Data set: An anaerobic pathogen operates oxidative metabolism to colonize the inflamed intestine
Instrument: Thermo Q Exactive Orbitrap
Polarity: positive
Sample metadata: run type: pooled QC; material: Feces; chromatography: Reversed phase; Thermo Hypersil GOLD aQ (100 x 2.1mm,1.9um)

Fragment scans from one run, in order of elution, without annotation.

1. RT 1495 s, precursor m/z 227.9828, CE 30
109.1012; 100,
186.9568; 99,
163.9410; 88,
95.0858; 72,
175.1491; 61,
193.1598; 50,
81.0706; 47,
114.9719; 44,
215.0227; 38,
210.9798; 35,
124.0909; 33,
117.1018; 30

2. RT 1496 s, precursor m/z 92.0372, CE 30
52.0186; 100,
89.0024; 39,
92.0375; 18,
79.9972; 11,
53.9926; 8

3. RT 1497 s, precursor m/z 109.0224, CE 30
87.0044; 100,
77.0014; 96,
67.9351; 95,
67.0545; 78,
86.0069; 73,
80.0774; 48,
55.0282; 45

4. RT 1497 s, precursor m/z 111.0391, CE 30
88.0047; 100,
78.9993; 21,
97.0101; 14,
87.0045; 6

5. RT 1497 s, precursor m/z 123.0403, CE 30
95.0494; 100,
100.0242; 74,
99.9485; 73,
72.9370; 69,
113.9634; 62,
104.0269; 48,
90.9484; 46,
61.9021; 44

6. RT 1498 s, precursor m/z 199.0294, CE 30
158.0034; 100,
74.0965; 97,
106.9920; 96,
139.9633; 40,
69.0698; 36,
157.9521; 33,
125.0026; 32,
100.0764; 29,
175.9615; 29

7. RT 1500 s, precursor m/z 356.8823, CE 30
107.9668; 100,
62.3304; 5,
74.2821; 5,
270.2933; 5,
172.4036; 5,
333.7924; 5,
74.5501; 4,
68.7553; 4,
70.6650; 4

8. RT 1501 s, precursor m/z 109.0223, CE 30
67.9349; 100,
77.0014; 56,
87.0045; 54,
77.9992; 46,
86.0068; 37,
81.0703; 35,
67.0543; 33

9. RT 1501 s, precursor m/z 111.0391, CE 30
88.0047; 100,
78.9993; 17,
97.0098; 10,
77.9994; 5,
69.9340; 4,
80.8729; 3,
69.0699; 3

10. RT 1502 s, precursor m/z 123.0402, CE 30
95.0493; 100,
72.9369; 81,
100.0245; 75,
113.9644; 52

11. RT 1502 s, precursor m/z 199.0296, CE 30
106.9919; 100,
158.0028; 80,
74.0964; 70,
125.0025; 70,
157.9747; 39,
139.9629; 36,
175.9608; 29,
121.8572; 29,
193.7740; 27,
83.9809; 21

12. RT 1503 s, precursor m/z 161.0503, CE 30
138.0342; 100,
101.9500; 88,
161.0503; 38,
114.9714; 34,
114.9561; 31,
137.9874; 28,
119.9606; 26,
120.0234; 23,
116.0019; 18,
97.9911; 13,
137.9704; 12,
132.9686; 11,
55.9348; 10,
57.9352; 9

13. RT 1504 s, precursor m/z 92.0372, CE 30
52.0186; 100,
89.0025; 61,
92.0373; 12,
79.9966; 11

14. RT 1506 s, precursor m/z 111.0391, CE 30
88.0047; 100,
78.9991; 18,
97.0097; 15,
72.0712; 4

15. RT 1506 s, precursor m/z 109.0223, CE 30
67.9349; 100,
67.0543; 87,
77.0013; 85,
86.0070; 65,
87.0048; 60,
81.0704; 48,
77.9990; 47,
85.8933; 38,
71.9028; 37

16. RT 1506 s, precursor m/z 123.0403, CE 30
95.0494; 100,
72.9370; 65,
100.0248; 58,
81.0704; 56

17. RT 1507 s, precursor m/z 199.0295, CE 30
158.0033; 100,
74.0964; 89,
106.9921; 86,
139.9638; 58,
125.0022; 54,
69.0698; 53,
157.9745; 52,
171.8199; 33

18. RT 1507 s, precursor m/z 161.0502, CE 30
138.0344; 100,
101.9501; 95,
137.9875; 29,
119.9606; 27,
114.9713; 26,
161.0509; 25,
114.9566; 22,
120.0235; 20,
97.9919; 17,
116.0022; 16,
55.9348; 13,
137.9714; 10,
116.9697; 9

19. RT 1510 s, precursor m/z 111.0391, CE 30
88.0047; 100,
78.9991; 21,
97.0099; 17,
87.0044; 10,
55.0546; 5,
69.9939; 5,
58.0812; 4

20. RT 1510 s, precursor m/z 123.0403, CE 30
100.0245; 100,
95.0494; 83,
113.9634; 78,
72.9371; 61,
82.0145; 41,
50.0774; 37

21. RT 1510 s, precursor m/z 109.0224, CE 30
67.9348; 100,
77.9991; 80,
77.0012; 72,
67.0541; 68,
86.0067; 61,
87.0043; 51

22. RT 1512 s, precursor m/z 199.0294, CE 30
74.0965; 100,
106.9923; 89,
158.0031; 71,
125.0025; 36,
74.0101; 30,
100.0759; 30,
157.9738; 29,
70.9273; 26

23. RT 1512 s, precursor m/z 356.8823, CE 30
107.9668; 100,
352.5056; 6,
124.5208; 5,
184.4362; 5

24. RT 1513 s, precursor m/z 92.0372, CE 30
52.0185; 100,
89.0023; 83,
92.0371; 16,
65.6993; 14,
63.7998; 13

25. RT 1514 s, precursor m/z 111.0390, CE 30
88.0047; 100,
78.9991; 17,
97.0095; 14,
79.1032; 5,
106.0047; 5

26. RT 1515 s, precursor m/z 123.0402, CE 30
100.0245; 100,
95.0496; 80,
72.9371; 54,
81.0709; 49

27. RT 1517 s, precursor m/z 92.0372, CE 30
52.0186; 100,
89.0024; 52,
92.0375; 15,
79.0081; 14

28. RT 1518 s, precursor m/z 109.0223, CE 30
67.9348; 100,
67.0543; 53,
77.0012; 47,
87.0046; 42,
86.0066; 42,
77.9987; 34

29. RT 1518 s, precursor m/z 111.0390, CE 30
88.0046; 100,
78.9997; 19,
97.0104; 17,
69.9342; 5,
69.9830; 5,
78.9950; 5,
83.0613; 5,
60.9477; 4

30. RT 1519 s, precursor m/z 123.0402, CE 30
100.0245; 100,
95.0492; 96,
72.9369; 52,
113.9636; 42,
92.9502; 42,
104.0568; 41,
94.0216; 40,
53.9392; 37

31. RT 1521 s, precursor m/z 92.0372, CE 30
52.0185; 100,
89.0023; 85,
79.9966; 16,
90.0011; 14,
58.9268; 13

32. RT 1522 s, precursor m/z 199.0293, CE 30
74.0964; 100,
158.0030; 62,
106.9920; 48,
176.0129; 39,
69.0702; 36,
81.0706; 35,
122.1162; 35,
74.9596; 32

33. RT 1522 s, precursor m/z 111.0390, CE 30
88.0046; 100,
78.9991; 22,
97.0098; 12,
77.9989; 5,
93.0122; 4,
62.0618; 4,
55.9337; 3

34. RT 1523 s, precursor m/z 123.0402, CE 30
95.0493; 100,
100.0246; 62,
72.9370; 46,
81.0706; 45,
82.0141; 37,
113.9639; 35

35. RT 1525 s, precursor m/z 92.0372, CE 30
52.0185; 100,
89.0023; 58,
90.0010; 22,
50.9297; 16

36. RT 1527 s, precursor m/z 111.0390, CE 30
88.0046; 100,
78.9993; 20,
97.0098; 12,
81.0959; 5

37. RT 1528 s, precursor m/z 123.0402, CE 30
95.0492; 100,
100.0245; 66,
72.9373; 53,
90.9479; 38,
85.0910; 35

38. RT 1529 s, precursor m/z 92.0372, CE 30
52.0186; 100,
89.0027; 57,
65.0259; 13

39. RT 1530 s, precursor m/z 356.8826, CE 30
107.9669; 100,
94.7220; 6,
74.6778; 6,
65.1481; 6,
52.6293; 5

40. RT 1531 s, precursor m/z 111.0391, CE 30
88.0047; 100,
78.9994; 18,
97.0098; 12,
87.0041; 7,
69.0699; 6,
80.9962; 6,
68.9904; 5

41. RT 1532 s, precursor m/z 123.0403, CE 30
95.0493; 100,
100.0249; 78,
82.0143; 62,
81.0703; 52,
72.9370; 48,
117.8909; 37,
90.1085; 36

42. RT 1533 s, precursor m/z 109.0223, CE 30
67.9350; 100,
77.0011; 33,
77.9993; 31

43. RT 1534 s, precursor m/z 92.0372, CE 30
52.0185; 100,
89.0023; 45,
79.9963; 18,
79.0947; 15,
51.0810; 14

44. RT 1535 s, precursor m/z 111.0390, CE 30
88.0046; 100,
97.0098; 17,
78.9995; 9,
69.9343; 6,
77.9996; 6,
106.0055; 5,
67.9177; 4

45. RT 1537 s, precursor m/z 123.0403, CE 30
95.0492; 100,
100.0248; 62,
90.9480; 53,
113.9642; 48,
117.9649; 44

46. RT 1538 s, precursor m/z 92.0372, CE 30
52.0186; 100,
89.0025; 46,
79.9970; 19,
70.9298; 15,
76.9689; 14

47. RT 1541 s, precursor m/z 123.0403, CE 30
95.0497; 100,
82.0143; 68,
81.9454; 58,
60.9308; 57,
76.0429; 56,
54.9294; 55

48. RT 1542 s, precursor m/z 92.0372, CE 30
89.0024; 100,
52.0186; 79,
81.4867; 20

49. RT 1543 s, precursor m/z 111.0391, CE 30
88.0047; 100,
78.9995; 21,
97.0101; 9

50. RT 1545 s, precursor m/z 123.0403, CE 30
95.0492; 100,
100.0243; 49,
72.9371; 30

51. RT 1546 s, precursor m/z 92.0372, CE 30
89.0023; 100,
52.0186; 90,
65.6819; 29,
70.5525; 28

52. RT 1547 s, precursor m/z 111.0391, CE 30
88.0047; 100,
78.9991; 27,
97.0097; 19,
87.0045; 14

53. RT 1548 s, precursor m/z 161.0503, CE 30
137.9869; 100,
101.9501; 94,
138.0342; 70,
114.9715; 29,
119.9606; 28,
161.0501; 23,
114.9566; 18,
120.0237; 18,
78.9502; 17,
96.9608; 13,
55.9348; 11,
116.0024; 10,
97.9913; 9,
138.9862; 8

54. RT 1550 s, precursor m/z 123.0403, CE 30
95.0493; 100,
100.0246; 90,
113.9630; 57,
81.9452; 38

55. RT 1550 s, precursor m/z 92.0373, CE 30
52.0185; 100,
89.0024; 84,
92.0378; 32,
71.1616; 27

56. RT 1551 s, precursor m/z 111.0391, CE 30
88.0047; 100,
97.0099; 18,
78.9991; 17,
68.0266; 7

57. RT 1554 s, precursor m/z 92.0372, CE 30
52.0185; 100,
89.0022; 83,
67.2972; 25,
73.1229; 24,
78.7517; 24,
58.7075; 21

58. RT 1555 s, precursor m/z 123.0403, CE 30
95.0493; 100,
117.9653; 52,
100.0250; 46,
81.0706; 42,
72.9372; 38,
90.9477; 35,
90.8637; 32

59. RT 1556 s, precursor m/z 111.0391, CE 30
88.0047; 100,
78.9993; 25,
97.0099; 18,
87.0045; 11,
93.0699; 8,
68.0398; 8

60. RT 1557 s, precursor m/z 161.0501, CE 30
137.9870; 100,
101.9500; 87,
138.0342; 68,
114.9712; 26,
119.9605; 25,
161.0505; 17,
97.9918; 15,
114.9566; 14,
78.9499; 14,
120.0236; 13,
138.9861; 11,
116.0024; 10,
96.9608; 8,
55.9347; 6

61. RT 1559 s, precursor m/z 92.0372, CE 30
52.0185; 100,
89.0023; 85,
69.1833; 29,
89.5301; 28,
70.1463; 27,
61.8587; 24

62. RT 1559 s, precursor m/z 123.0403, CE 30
95.0493; 100,
100.0249; 77,
90.9482; 56,
72.9371; 52

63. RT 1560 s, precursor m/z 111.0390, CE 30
88.0045; 100,
78.9994; 33,
87.9942; 14,
50.9150; 8

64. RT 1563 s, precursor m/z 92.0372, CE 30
89.0021; 100,
52.0186; 96

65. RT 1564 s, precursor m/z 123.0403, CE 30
95.0494; 100,
117.9661; 61,
100.0245; 58,
116.9665; 47,
72.9370; 43,
113.9639; 39,
90.9475; 36,
93.0105; 35

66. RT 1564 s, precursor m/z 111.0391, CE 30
88.0049; 100,
69.9343; 13,
78.9994; 12,
97.0097; 12,
88.9528; 12

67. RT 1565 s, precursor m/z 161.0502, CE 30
101.9501; 100,
137.9870; 96,
138.0343; 66,
119.9604; 25,
114.9711; 24,
78.9501; 23,
161.0506; 21,
120.0236; 15,
114.9563; 14,
138.9865; 14,
97.9914; 13,
96.9606; 12,
116.0024; 7,
55.9348; 7

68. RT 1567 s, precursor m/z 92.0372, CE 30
52.0185; 100,
89.0022; 99,
81.7052; 37,
50.9917; 35,
67.4863; 35,
70.1132; 31,
70.2762; 30,
61.8690; 30

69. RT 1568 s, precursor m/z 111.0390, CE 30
88.0045; 100,
78.9994; 17,
97.0102; 9,
69.0266; 8

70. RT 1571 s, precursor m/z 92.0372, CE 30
89.0024; 100,
52.0185; 68,
82.0146; 39,
71.8942; 34

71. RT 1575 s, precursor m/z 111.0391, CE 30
88.0047; 100,
78.9990; 14,
97.0097; 11,
87.0040; 10,
80.9889; 9

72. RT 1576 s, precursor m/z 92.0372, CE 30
89.0023; 100,
52.0185; 60,
85.4350; 25

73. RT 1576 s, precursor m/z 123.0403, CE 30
95.0496; 100,
117.9666; 56,
72.9372; 52,
100.0243; 41,
81.0702; 37,
81.9453; 32,
51.0773; 32

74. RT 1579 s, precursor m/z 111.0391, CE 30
88.0048; 100,
87.9943; 16,
78.9995; 13

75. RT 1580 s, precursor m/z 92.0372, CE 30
89.0023; 100,
83.0981; 47,
60.1243; 42

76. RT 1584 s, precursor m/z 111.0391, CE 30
88.0046; 100,
78.9992; 21,
106.0040; 18,
97.0086; 13,
69.9828; 11,
55.0544; 10

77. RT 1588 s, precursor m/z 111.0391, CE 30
88.0047; 100,
78.9991; 31,
101.0251; 19,
73.9896; 16,
97.0102; 16

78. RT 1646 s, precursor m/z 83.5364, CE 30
72.0279; 100,
60.5012; 58,
56.0498; 58,
72.1737; 58,
53.9801; 55

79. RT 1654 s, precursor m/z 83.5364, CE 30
72.0278; 100,
71.5296; 70,
63.8382; 54,
60.9575; 46,
62.5245; 44,
58.4332; 40

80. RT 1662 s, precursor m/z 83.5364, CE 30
56.0497; 100,
71.5295; 66,
56.9030; 63,
64.7269; 60

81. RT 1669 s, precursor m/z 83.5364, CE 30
76.5089; 100

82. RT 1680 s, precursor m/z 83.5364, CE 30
57.8342; 100,
73.3585; 75

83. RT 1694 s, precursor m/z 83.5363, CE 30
50.1513; 100

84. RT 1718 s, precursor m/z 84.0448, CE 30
84.0450; 100,
56.0499; 39,
62.9680; 35

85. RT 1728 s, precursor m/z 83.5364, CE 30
74.8949; 100,
72.0274; 99,
69.1901; 90,
77.1796; 90,
69.5408; 85

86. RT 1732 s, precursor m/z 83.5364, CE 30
72.0277; 100,
54.1853; 80,
51.1075; 76

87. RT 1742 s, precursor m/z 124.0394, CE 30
124.0395; 100,
96.0445; 7,
118.9630; 5,
109.7253; 5,
72.2207; 4,
81.5947; 4,
50.2449; 4,
102.7207; 4

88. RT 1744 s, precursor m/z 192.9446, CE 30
107.9669; 100,
107.9596; 21,
87.5486; 11,
102.0954; 11,
89.1845; 11

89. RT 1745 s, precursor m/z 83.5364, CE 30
61.7044; 100,
70.2709; 94,
73.0015; 84,
70.2155; 83

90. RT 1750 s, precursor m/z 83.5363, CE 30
59.4902; 100,
72.0281; 97,
63.4719; 93

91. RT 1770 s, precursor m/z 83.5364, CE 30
63.0230; 100,
73.4170; 85,
72.0279; 82

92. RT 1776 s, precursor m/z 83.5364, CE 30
71.5296; 100,
66.1014; 76,
81.1221; 64,
60.2412; 61,
61.8848; 56

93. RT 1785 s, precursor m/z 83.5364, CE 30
58.9411; 100,
58.8542; 83
